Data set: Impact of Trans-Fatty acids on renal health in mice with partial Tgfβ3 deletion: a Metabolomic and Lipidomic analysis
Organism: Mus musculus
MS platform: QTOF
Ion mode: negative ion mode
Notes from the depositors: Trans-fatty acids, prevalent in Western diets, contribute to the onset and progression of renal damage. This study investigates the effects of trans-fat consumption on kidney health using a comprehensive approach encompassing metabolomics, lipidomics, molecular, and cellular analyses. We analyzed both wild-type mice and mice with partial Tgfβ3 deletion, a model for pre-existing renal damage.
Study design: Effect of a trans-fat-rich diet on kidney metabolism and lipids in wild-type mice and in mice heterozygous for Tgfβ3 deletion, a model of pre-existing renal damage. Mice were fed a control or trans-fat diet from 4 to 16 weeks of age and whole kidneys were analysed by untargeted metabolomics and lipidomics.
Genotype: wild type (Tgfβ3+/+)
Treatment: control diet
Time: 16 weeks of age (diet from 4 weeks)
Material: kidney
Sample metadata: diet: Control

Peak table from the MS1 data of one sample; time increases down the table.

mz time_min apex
90.998 15.98 1.5e3
967.558 15.98 1.1e3
940.538 15.98 9.8e2
86.954 15.98 9.7e2
980.129 16.02 1.3e3
1068.508 16.02 1.0e3
962.141 16.03 1.7e3
1001.522 16.03 1.2e3
1058.551 16.03 1.1e3
131.951 16.03 1.1e3
828.094 16.05 2.6e3
966.560 16.05 1.9e3
178.978 16.07 3.8e3
902.113 16.07 3.1e3
904.112 16.07 2.1e3
165.939 16.07 1.7e3
819.591 16.07 1.5e3
703.543 16.07 1.4e3
117.931 16.07 1.2e3
810.370 16.07 1.1e3
968.487 16.07 9.9e2
718.539 16.08 3.0e3
888.607 16.08 2.6e3
871.575 16.08 2.4e3
820.398 16.08 2.1e3
830.428 16.08 1.5e3
930.644 16.08 1.2e3
820.566 16.08 1.1e3
979.130 16.10 2.4e3
352.858 16.10 2.2e3
221.025 16.10 1.5e3
801.473 16.10 1.5e3
818.586 16.12 3.0e3
903.114 16.12 2.4e3
1042.670 16.12 1.8e3
963.141 16.12 1.6e3
907.578 16.12 1.4e3
905.581 16.12 9.9e2
889.586 16.12 9.6e2
869.566 16.13 1.2e3
105.014 16.15 2.3e3
236.950 16.15 1.1e3
895.473 16.15 1.0e3
964.138 16.17 1.3e3
1028.057 16.18 2.4e3
149.907 16.18 1.1e3
188.948 16.20 1.1e3
819.536 16.22 1.6e3
764.367 16.23 3.5e3
739.495 16.23 2.7e3
913.579 16.23 2.5e3
777.474 16.23 2.4e3
270.971 16.23 2.0e3
905.571 16.23 1.2e3
751.476 16.23 1.1e3
142.992 16.23 9.7e2
758.418 16.25 2.3e3
871.607 16.25 2.3e3
725.479 16.25 1.8e3
762.538 16.25 1.5e3
224.965 16.27 2.2e3
786.368 16.27 1.1e3
129.936 16.27 9.7e2
768.448 16.28 2.4e3
775.400 16.28 1.8e3
225.007 16.28 1.1e3
805.631 16.30 3.5e3
814.578 16.30 1.3e3
760.415 16.30 1.2e3
872.614 16.30 1.2e3
763.373 16.32 2.3e3
889.124 16.32 1.0e3
948.589 16.33 1.7e3
797.400 16.33 1.1e3
180.918 16.33 1.0e3
807.429 16.33 1.0e3
826.640 16.35 1.7e3
1152.761 16.35 1.6e3
888.674 16.35 1.2e3
861.548 16.37 1.5e3
890.592 16.37 1.4e3
842.669 16.37 1.3e3
904.504 16.38 1.7e3
905.497 16.38 1.6e3
987.456 16.40 1.6e3
875.582 16.40 1.2e3
936.529 16.40 1.1e3
860.545 16.42 2.7e3
1032.718 16.42 9.6e2
988.460 16.43 2.5e3
978.508 16.43 2.0e3
937.498 16.43 1.1e3
756.554 16.45 1.4e3
1002.708 16.45 1.1e3
1175.775 16.47 3.1e3
1056.449 16.47 1.4e3
972.493 16.47 1.2e3
848.540 16.48 1.6e3
859.593 16.50 1.3e3
888.119 16.50 1.3e3
